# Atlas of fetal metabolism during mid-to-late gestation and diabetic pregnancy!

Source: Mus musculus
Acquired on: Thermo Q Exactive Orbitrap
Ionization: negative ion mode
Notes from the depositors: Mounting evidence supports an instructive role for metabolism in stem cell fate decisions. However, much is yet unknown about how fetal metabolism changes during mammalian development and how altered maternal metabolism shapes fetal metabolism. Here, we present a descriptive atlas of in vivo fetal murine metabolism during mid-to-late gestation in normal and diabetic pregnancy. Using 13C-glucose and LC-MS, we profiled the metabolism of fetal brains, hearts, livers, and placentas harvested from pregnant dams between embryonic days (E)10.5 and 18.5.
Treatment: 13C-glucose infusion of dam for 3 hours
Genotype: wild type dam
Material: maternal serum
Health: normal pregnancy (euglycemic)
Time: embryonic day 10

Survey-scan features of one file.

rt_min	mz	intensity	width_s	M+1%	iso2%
7.36	310.1242	1.7e6	18	30	17
7.36	123.0468	6.9e5	34	-	-
7.36	214.9956	6.9e5	40	-	-
7.41	179.0546	1.1e7	28	-	-
7.41	89.0229	8.3e6	34	13	8
7.41	113.0228	5.0e6	34	-	-
7.41	101.0228	4.1e6	34	-	-
7.41	119.0334	3.4e6	31	-	-
7.41	249.0209	3.2e6	24	3	9
7.41	161.0440	2.8e6	31	-	-
7.41	71.0123	2.8e6	31	-	-
7.41	185.0747	2.4e6	28	-	-
7.41	92.0329	2.0e6	25	-	-
7.41	143.0334	1.7e6	31	-	-
7.41	181.0614	1.5e6	31	-	-
7.41	114.0262	1.2e6	34	-	-
7.41	360.1214	1.1e6	24	-	-
7.41	118.0396	1.1e6	31	-	-
7.41	365.1380	1.1e6	24	27	18
7.41	124.0210	1.1e6	18	-	-
7.41	182.0647	1.1e6	28	19	26
7.41	361.1247	9.6e5	24	-	-
7.41	131.0334	9.0e5	34	-	-
7.41	307.1135	8.9e5	28	-	-
7.41	105.0362	7.5e5	34	-	-
7.41	120.0367	7.3e5	31	-	-
7.41	162.0473	7.3e5	31	-	-
7.41	124.0414	7.2e5	21	-	-
7.41	124.0019	7.0e5	21	-	-
7.41	74.0224	6.9e5	28	-	-
7.41	362.1281	6.6e5	24	-	-
7.46	124.0057	1.1e8	15	0	5
7.46	304.0696	1.1e7	18	28	16
7.46	180.0580	2.6e6	28	-	-
7.46	310.0897	2.4e6	18	-	-
7.46	125.0091	2.4e6	24	-	-
7.46	359.1181	2.3e6	24	-	-
7.46	368.1064	1.9e6	34	-	-
7.46	307.0796	1.1e6	21	21	26
7.46	271.0030	9.7e5	24	-	-
7.46	102.0262	8.3e5	34	-	-
7.46	125.0052	7.5e5	24	-	-
7.46	79.9554	7.1e5	18	-	-
7.46	167.0641	6.9e5	31	-	-
7.46	115.0295	6.7e5	34	-	-
7.46	149.0439	5.6e5	34	-	-
7.46	145.0404	4.8e5	28	-	-
7.52	154.0606	4.9e6	34	6	-
7.52	367.1032	3.9e6	34	-	-
7.52	94.9790	2.0e6	103	-	-
7.52	373.1236	2.0e6	34	24	17
7.52	369.1096	1.4e6	34	-	-
7.52	123.9910	1.2e6	18	-	-
7.52	346.0543	1.2e6	18	10	-
7.52	370.1133	1.1e6	34	40	21
7.52	366.1073	1.1e6	34	-	-
7.52	124.0427	9.1e5	24	-	-
7.52	123.9685	8.7e5	18	-	-
7.52	124.0106	6.7e5	21	10	96
7.52	292.0574	6.6e5	18	15	11
7.52	202.0707	5.8e5	18	-	-
7.52	334.1242	4.9e5	24	31	17
7.57	145.0603	4.2e7	18	17	9
7.57	325.1239	1.0e7	18	-	-
7.57	326.1273	4.1e6	18	-	-
7.57	327.1306	2.8e6	18	-	-
7.57	131.0446	2.7e6	18	5	-
7.57	331.1440	2.2e6	18	18	12
7.57	328.1339	1.9e6	18	32	24
7.57	148.0703	1.1e6	18	8	-
7.57	127.0497	1.1e6	18	14	8
7.57	311.1084	7.2e5	15	32	-
7.57	128.0337	7.0e5	24	16	11
7.62	165.0178	6.1e5	49	-	-
7.62	266.0872	5.7e5	15	-	-
7.62	123.9922	5.3e5	9	-	-
7.67	215.0660	1.1e7	12	7	-
7.67	286.0593	4.7e6	24	25	16
7.67	132.0286	2.1e6	15	-	-
7.67	190.0343	1.5e6	12	-	-
7.67	305.0980	1.3e6	9	-	-
7.67	275.0223	1.2e6	18	9	-
7.67	263.0082	9.3e5	9	-	-
7.67	245.0114	8.9e5	15	-	-
7.72	188.0550	3.2e6	21	18	12
7.72	454.0431	5.0e5	15	-	-
7.77	509.0913	4.6e6	15	37	21
7.77	475.0973	1.5e6	15	26	19
7.77	515.1114	1.0e6	12	-	-
7.81	344.0043	1.4e6	21	-	-
7.81	171.4977	4.8e5	21	-	-
7.86	351.0106	9.6e5	73	-	-
7.86	328.9431	8.3e5	21	-	-
7.91	659.0652	3.6e7	51	21	6
7.91	721.0657	2.7e7	54	24	7
7.91	494.0470	2.0e7	43	35	-
7.91	333.0218	8.2e6	66	11	2
7.91	989.1022	4.7e6	43	39	12
7.91	659.5668	4.0e6	30	15	9
7.91	163.9879	3.4e6	24	11	-
7.91	329.0495	3.0e6	63	-	-
7.91	164.0171	2.4e6	54	11	-
7.91	165.0080	2.0e6	51	16	-
7.91	329.0131	2.0e6	66	-	-
7.91	73.2306	1.7e6	18	-	-
7.91	329.5308	1.5e6	43	-	-
7.91	291.0993	1.5e6	66	-	-
7.91	80.1197	1.3e6	54	-	-
7.91	663.0583	1.2e6	57	28	-
7.91	164.0240	1.2e6	24	-	-
7.91	291.0958	1.1e6	66	-	-
7.91	329.0726	1.1e6	33	-	-
7.91	329.0027	1.0e6	60	-	-
7.91	816.0951	9.9e5	18	84	-
7.91	163.9811	9.3e5	15	-	-
7.91	164.0377	9.2e5	18	-	-
7.91	164.0004	8.7e5	48	-	-
7.91	337.0186	8.6e5	63	-	-
7.91	163.9983	6.4e5	30	-	-
7.91	328.9969	6.3e5	60	-	-
7.91	169.9750	6.2e5	63	-	-
7.91	495.5500	6.0e5	21	-	-
7.91	291.1184	5.2e5	45	-	-
7.91	462.0660	5.0e5	24	-	-
7.91	164.0212	4.9e5	57	-	-
7.91	284.0313	4.9e5	48	-	-
7.96	329.0291	4.2e8	63	10	2
7.96	164.0099	3.4e8	57	11	-
7.96	291.0824	2.1e8	66	11	2
7.96	313.0517	4.0e7	63	18	13
7.96	156.0212	2.3e7	57	13	-
7.96	643.0878	8.2e6	54	37	19
7.96	166.0064	7.4e6	57	12	-
7.96	486.0582	3.6e6	49	50	-
7.96	651.0766	3.0e6	39	51	-
7.96	157.0200	2.8e6	60	-	-
7.96	824.0840	2.5e6	18	63	-
7.96	164.5090	2.1e6	54	10	40
7.96	725.0584	1.2e6	51	28	-
7.96	973.1244	1.1e6	49	57	33
7.96	705.0881	1.0e6	54	37	25
7.96	82.2574	9.9e5	66	-	-
7.96	168.0048	8.3e5	49	-	-
7.96	434.0710	8.0e5	21	16	-
7.96	104.0337	6.5e5	21	-	-
7.96	653.0749	5.0e5	12	-	-
7.96	72.7706	4.9e5	66	-	-
8.01	497.0424	1.3e7	21	14	2
8.01	496.0420	6.1e6	21	-	-
8.01	248.0175	5.3e6	18	-	-
8.01	164.0335	2.6e6	57	10	-
8.01	247.0164	2.5e6	18	-	-
8.01	247.5172	2.4e6	18	26	-
8.01	827.0797	2.3e6	18	29	5
8.01	328.8749	1.9e6	27	-	-
8.01	826.0789	1.2e6	21	-	-
8.01	290.9540	1.1e6	27	10	-
8.01	328.9855	6.9e5	33	-	-
8.01	743.0737	6.4e5	18	-	-
8.01	328.8636	6.1e5	12	-	-
8.06	495.0393	5.5e6	15	-	-
8.06	329.0957	2.5e6	27	12	-
8.06	291.1381	1.4e6	61	12	-
8.06	329.0611	5.5e5	63	-	-
8.11	291.0687	9.6e5	70	-	-
8.11	504.1240	7.3e5	21	29	-
8.11	131.0810	5.4e5	18	-	-
8.17	343.9933	4.6e6	28	12	-
8.17	174.0869	1.7e6	21	17	-
8.17	329.0866	1.2e6	21	-	-
8.17	174.0393	8.9e5	18	-	-
8.17	329.1130	6.0e5	67	-	-
8.21	176.9918	2.5e6	31	24	-
8.21	177.9911	1.6e6	31	14	-
8.21	671.0492	5.9e5	31	52	45
8.26	352.9954	1.1e7	31	10	54
8.26	175.9933	4.7e6	28	12	-
8.26	356.9910	3.8e6	28	10	-
8.26	683.0319	1.8e6	31	25	56
8.26	315.0401	1.3e6	55	14	-
8.26	159.0282	8.7e5	18	-	-
8.26	687.0280	7.0e5	28	27	-
8.31	163.9856	2.2e6	37	-	-
8.31	291.2111	9.3e5	24	-	-
8.31	351.9959	8.6e5	18	-	-
8.31	164.0392	6.7e5	45	-	-
8.31	329.1084	5.7e5	15	-	-
8.37	347.9993	7.6e6	27	6	3
8.37	164.0311	1.9e6	18	14	-
8.37	164.0644	1.8e6	24	-	-
8.37	163.9529	1.5e6	21	-	-
8.37	329.1828	1.3e6	27	12	-
8.37	495.0503	1.2e6	30	-	-
8.37	291.1325	1.0e6	30	-	-
8.37	164.0362	5.9e5	27	-	-
8.37	316.0522	5.8e5	63	-	-
8.42	328.9627	2.9e6	48	9	-
8.42	173.4953	2.9e6	27	-	-
8.42	678.0362	1.5e6	27	43	11
8.42	291.0270	1.5e6	48	-	-
